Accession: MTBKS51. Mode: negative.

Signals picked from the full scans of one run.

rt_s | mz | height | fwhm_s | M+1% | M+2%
3 | 190.922 | 1.4e1 | 4 | - | -
3 | 103.920 | 1.4e1 | 4 | - | -
4 | 262.864 | 1.0e1 | 6 | - | -
11 | 190.927 | 1.4e1 | 5 | - | -
11 | 183.014 | 2.0e1 | 5 | - | -
12 | 116.927 | 2.3e1 | 4 | - | -
12 | 352.864 | 9.1e0 | 4 | - | -
13 | 146.940 | 1.9e1 | 4 | - | -
14 | 103.918 | 1.3e1 | 2 | - | -
15 | 137.010 | 4.1e1 | 4 | - | -
15 | 162.896 | 1.0e1 | 4 | - | -
15 | 134.986 | 8.1e0 | 9 | - | -
16 | 262.860 | 9.1e0 | 4 | - | -
16 | 206.976 | 1.8e1 | 3 | - | -
16 | 162.983 | 1.0e1 | 6 | - | -
16 | 118.992 | 8.1e0 | 5 | - | -
19 | 160.893 | 7.2e0 | 4 | - | -
21 | 217.858 | 8.6e0 | 3 | - | -
22 | 178.979 | 9.1e0 | 5 | - | -
22 | 162.989 | 9.1e0 | 4 | - | -
24 | 116.927 | 2.3e1 | 10 | - | -
24 | 183.013 | 2.2e1 | 10 | - | -
25 | 100.931 | 7.1e0 | 2 | - | -
27 | 102.950 | 2.8e1 | 23 | - | -
30 | 145.932 | 1.0e1 | 5 | - | -
30 | 162.978 | 1.0e1 | 5 | - | -
32 | 174.872 | 1.4e1 | 6 | - | -
33 | 137.008 | 5.2e1 | 14 | - | -
33 | 178.976 | 9.1e0 | 4 | - | -
34 | 159.886 | 9.1e0 | 5 | - | -
35 | 156.890 | 8.1e0 | 5 | - | -
37 | 183.014 | 1.6e1 | 6 | - | -
37 | 116.925 | 2.3e1 | 7 | - | -
37 | 173.865 | 1.6e1 | 4 | - | -
38 | 116.928 | 2.8e1 | 3 | - | -
38 | 190.924 | 1.5e1 | 4 | - | -
39 | 102.947 | 3.0e1 | 11 | - | -
39 | 145.921 | 6.1e0 | 5 | - | -
40 | 206.975 | 2.5e1 | 3 | - | -
43 | 175.962 | 3.9e1 | 5 | - | -
43 | 976.806 | 7.1e1 | 3 | - | -
43 | 228.968 | 6.9e1 | 4 | - | -
43 | 749.835 | 6.3e1 | 3 | - | -
43 | 678.805 | 6.3e1 | 3 | - | -
43 | 1088.793 | 5.7e1 | 2 | - | -
43 | 1249.702 | 5.5e1 | 3 | - | -
43 | 1036.726 | 5.4e1 | 3 | - | -
43 | 666.819 | 4.3e1 | 4 | - | -
43 | 1024.736 | 4.1e1 | 4 | - | -
43 | 766.808 | 4.0e1 | 3 | - | -
43 | 1333.723 | 3.8e1 | 3 | - | -
43 | 1152.716 | 3.7e1 | 3 | - | -
43 | 102.970 | 2.9e1 | 5 | - | -
44 | 1135.721 | 6.6e1 | 3 | - | -
44 | 973.817 | 6.4e1 | 2 | - | -
44 | 536.868 | 5.4e1 | 3 | - | -
44 | 1366.687 | 4.6e1 | 2 | - | -
44 | 1217.764 | 4.3e1 | 3 | - | -
44 | 1480.675 | 4.1e1 | 3 | - | -
44 | 1222.745 | 4.0e1 | 3 | - | -
44 | 1610.622 | 3.2e1 | 2 | - | -
44 | 1378.678 | 3.2e1 | 3 | - | -
44 | 1382.646 | 2.9e1 | 3 | - | -
44 | 1352.700 | 2.8e1 | 3 | - | -
44 | 787.777 | 2.3e1 | 4 | - | -
44 | 176.960 | 2.2e1 | 3 | - | -
44 | 908.766 | 7.1e1 | 3 | - | -
44 | 1008.752 | 6.6e1 | 3 | - | -
44 | 863.822 | 5.2e1 | 3 | - | -
44 | 1349.720 | 5.2e1 | 3 | - | -
44 | 1380.678 | 4.7e1 | 3 | - | -
44 | 1108.748 | 4.4e1 | 4 | - | -
44 | 636.850 | 4.3e1 | 3 | - | -
44 | 1592.616 | 3.9e1 | 3 | - | -
44 | 422.884 | 3.5e1 | 5 | - | -
44 | 1494.628 | 3.4e1 | 4 | - | -
44 | 1707.634 | 2.9e1 | 3 | - | -
44 | 789.767 | 2.2e1 | 4 | - | -
44 | 1398.665 | 2.2e1 | 3 | - | -
45 | 808.760 | 3.0e1 | 4 | - | -
47 | 145.932 | 7.0e1 | 2 | - | -
48 | 214.919 | 7.1e1 | 2 | - | -
51 | 434.802 | 3.9e1 | 4 | - | -
52 | 359.973 | 4.4e1 | 5 | - | -
52 | 102.056 | 4.4e1 | 3 | - | -
53 | 107.993 | 5.7e1 | 5 | - | -
53 | 131.080 | 1.6e1 | 2 | - | -
54 | 399.982 | 3.8e1 | 4 | - | -
54 | 357.101 | 3.3e1 | 3 | - | -
54 | 674.640 | 8.1e0 | 2 | - | -
54 | 126.905 | 3.0e1 | 6 | - | -
54 | 153.996 | 2.8e1 | 3 | - | -
54 | 362.714 | 2.2e1 | 3 | - | -
54 | 173.095 | 1.8e1 | 3 | - | -
55 | 302.145 | 1.9e1 | 4 | - | -
55 | 535.036 | 4.1e1 | 3 | - | -
55 | 152.994 | 2.5e1 | 5 | - | -
55 | 257.895 | 1.8e1 | 3 | - | -
56 | 267.073 | 6.4e1 | 3 | - | -
56 | 211.901 | 3.6e1 | 6 | - | -
